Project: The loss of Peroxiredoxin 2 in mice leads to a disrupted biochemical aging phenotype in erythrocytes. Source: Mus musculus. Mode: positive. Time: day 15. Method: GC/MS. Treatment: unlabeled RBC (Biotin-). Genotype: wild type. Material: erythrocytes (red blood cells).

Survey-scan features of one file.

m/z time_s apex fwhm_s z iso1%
430.2 1008 7.9e4 5 - -
179.0 1008 9.8e4 1 - -
266.4 1008 7.4e4 5 - -
295.2 1008 6.0e4 4 - -
284.2 1008 6.0e4 2 - -
268.0 1009 8.8e4 1 - -
117.2 1009 6.7e4 5 - -
72.3 1009 2.2e5 2 - -
340.3 1009 1.2e5 5 - -
96.7 1009 9.3e4 4 - -
400.9 1009 8.4e4 1 - -
210.1 1009 8.0e4 4 - -
189.8 1009 7.3e4 3 - -
328.2 1010 1.1e5 3 - -
223.3 1010 6.5e4 1 - -
176.1 1010 6.1e4 2 - -
96.1 1010 2.2e5 5 - -
265.1 1010 1.7e5 2 - -
95.2 1010 8.4e4 1 - -
356.2 1010 8.2e4 5 - -
251.2 1010 7.4e4 1 - -
97.1 1010 7.3e4 2 - -
144.9 1010 6.3e4 1 - -
253.3 1011 6.1e4 2 - -
324.6 1011 6.6e4 2 - -
265.5 1011 6.0e4 2 - -
132.7 1011 1.2e5 1 - -
72.4 1012 2.8e5 2 - -
204.4 1012 1.1e5 3 - -
279.2 1012 9.1e4 1 - -
197.0 1012 6.1e4 2 - -
205.2 1012 1.5e5 5 - -
264.8 1012 1.0e5 3 - -
189.1 1012 6.7e4 1 - -
278.1 1012 6.1e4 2 - -
146.5 1013 1.4e5 1 - -
326.8 1013 1.0e5 2 - -
251.1 1013 8.6e4 5 - -
132.1 1013 6.0e4 2 - -
203.1 1014 8.9e4 2 - -
71.2 1014 6.4e4 2 - -
149.1 1014 9.5e4 2 1 10
118.8 1014 8.7e4 4 - -
429.2 1014 1.9e5 5 1 33
415.1 1014 1.4e5 3 - -
77.0 1014 7.5e4 6 - -
148.1 1014 1.3e5 1 - -
177.3 1014 7.5e4 2 - -
223.0 1015 6.2e4 2 - -
71.9 1015 8.1e4 3 - -
95.6 1016 1.2e5 3 - -
190.3 1016 9.7e4 3 - -
119.1 1016 8.2e4 2 - -
131.0 1016 7.8e4 2 - -
340.6 1016 1.5e5 2 - -
204.8 1016 8.9e4 2 - -
97.1 1016 7.3e4 2 - -
249.1 1016 8.8e4 3 - -
326.0 1016 8.4e4 2 - -
134.9 1017 1.1e5 2 - -
93.0 1017 6.8e4 1 - -
428.7 1017 6.5e4 3 - -
203.7 1017 6.2e4 1 - -
401.1 1017 8.5e4 3 1 32
253.1 1017 6.7e4 3 - -
132.6 1017 1.7e5 4 - -
119.1 1017 1.1e5 1 - -
280.0 1017 6.8e4 3 - -
356.2 1017 6.4e4 5 - -
430.2 1018 1.1e5 1 - -
340.1 1018 1.1e5 2 - -
148.1 1018 1.2e5 3 - -
251.1 1018 9.8e4 1 - -
205.3 1018 1.2e5 3 - -
179.1 1018 7.4e4 3 - -
278.0 1018 7.3e4 2 - -
146.2 1018 7.3e4 3 - -
132.3 1018 6.6e4 2 - -
103.3 1018 6.1e4 1 - -
204.5 1019 9.1e4 2 - -
415.1 1019 9.4e4 3 - -
431.2 1019 7.5e4 1 - -
210.0 1019 6.7e4 4 - -
163.0 1019 6.7e4 5 - -
279.4 1019 6.5e4 6 - -
354.7 1020 9.2e4 1 - -
148.1 1020 1.3e5 3 - -
355.4 1020 8.1e4 2 - -
327.2 1020 1.4e5 1 - -
148.3 1020 8.0e4 1 - -
117.2 1020 6.5e4 2 - -
96.9 1021 1.1e5 2 - -
250.9 1021 7.3e4 1 - -
222.2 1021 6.9e4 3 - -
265.1 1021 1.4e5 5 - -
71.3 1021 8.9e4 2 - -
324.6 1021 7.5e4 3 - -
145.7 1021 6.9e4 5 - -
280.4 1022 1.9e5 1 - -
135.1 1022 9.6e4 2 - -
266.2 1022 6.9e4 3 - -
269.1 1022 7.2e4 2 1 23
475.2 1023 9.4e4 2 - -
102.9 1023 6.8e4 6 - -
132.5 1023 1.4e5 3 - -
220.8 1023 1.0e5 4 - -
356.1 1023 8.3e4 2 - -
223.2 1023 6.6e4 1 1 20
431.1 1023 6.6e4 1 - -
502.9 1023 6.1e4 3 - -
340.0 1024 8.4e4 2 - -
194.2 1024 8.2e4 6 - -
325.2 1024 1.2e5 2 - -
134.8 1024 7.4e4 2 - -
399.1 1024 6.4e4 1 - -
328.1 1024 7.3e4 1 - -
205.5 1025 1.2e5 2 - -
204.0 1025 6.6e4 3 - -
72.5 1025 2.0e5 2 - -
95.5 1025 1.5e5 2 - -
96.3 1025 1.3e5 2 - -
132.2 1025 1.0e5 2 - -
131.2 1025 7.4e4 2 - -
344.1 1025 6.3e4 2 - -
59.4 1025 6.2e4 2 - -
218.9 1025 6.0e4 3 - -
340.5 1026 1.2e5 5 - -
413.0 1026 6.0e4 1 - -
205.1 1026 1.9e5 1 - -
146.3 1026 1.6e5 3 - -
210.2 1026 6.0e4 3 - -
59.1 1026 9.3e4 4 - -
77.2 1026 9.2e4 2 - -
356.3 1026 8.6e4 1 - -
223.1 1026 7.3e4 2 - -
163.0 1027 8.6e4 4 - -
132.2 1027 8.3e4 2 - -
194.0 1027 7.9e4 2 - -
248.6 1027 6.3e4 1 - -
209.9 1027 6.2e4 3 - -
326.2 1027 9.9e4 2 - -
221.2 1028 2.4e5 3 - -
119.0 1028 9.4e4 3 - -
71.3 1028 6.4e4 2 - -
135.1 1028 8.8e4 1 - -
431.2 1028 6.0e4 1 - -
205.3 1029 1.2e5 2 - -
354.8 1029 9.8e4 2 - -
193.1 1029 2.7e5 16 - -
249.1 1029 9.8e4 4 - -
326.0 1029 9.2e4 1 - -
210.0 1029 6.9e4 2 - -
87.0 1029 7.1e4 1 - -
340.5 1030 1.7e5 1 - -
149.2 1030 9.1e4 2 - -
268.0 1030 8.6e4 2 - -
95.4 1030 8.6e4 1 - -
401.2 1030 7.8e4 3 - -
250.0 1030 7.1e4 1 - -
204.5 1030 9.7e4 7 - -
177.1 1030 9.1e4 2 - -
145.9 1030 7.8e4 1 - -
134.2 1031 8.4e4 3 - -
149.1 1031 9.1e4 7 - -
266.1 1031 8.3e4 1 - -
324.5 1031 7.7e4 3 - -
148.8 1031 7.2e4 2 - -
279.3 1031 6.4e4 4 - -
133.4 1032 1.2e5 2 - -
102.9 1032 7.1e4 2 - -
269.1 1032 6.6e4 1 - -
135.3 1032 6.9e4 2 - -
117.1 1032 9.6e4 4 - -
222.1 1033 6.6e4 3 - -
279.9 1033 6.9e4 3 - -
134.0 1033 6.3e4 3 - -
206.3 1033 2.8e5 2 - -
430.1 1033 1.1e5 6 - -
264.7 1033 7.5e4 1 - -
96.9 1033 7.3e4 2 - -
356.0 1033 6.4e4 2 - -
59.1 1033 8.6e4 3 - -
145.2 1033 7.7e4 6 - -
72.2 1034 1.7e5 5 - -
119.1 1034 8.4e4 2 - -
95.2 1034 7.3e4 1 - -
197.3 1034 6.9e4 1 - -
219.0 1034 6.2e4 3 - -
205.2 1034 1.5e5 4 - -
325.9 1035 1.1e5 1 - -
430.4 1035 6.7e4 2 - -
265.1 1036 1.2e5 4 - -
284.1 1036 7.6e4 2 - -
357.2 1036 7.5e4 1 - -
327.4 1036 8.1e4 3 - -
269.0 1036 7.1e4 1 - -
163.0 1036 6.9e4 4 - -
176.2 1036 6.4e4 2 - -
356.2 1036 6.9e4 3 - -
223.2 1036 6.0e4 2 - -
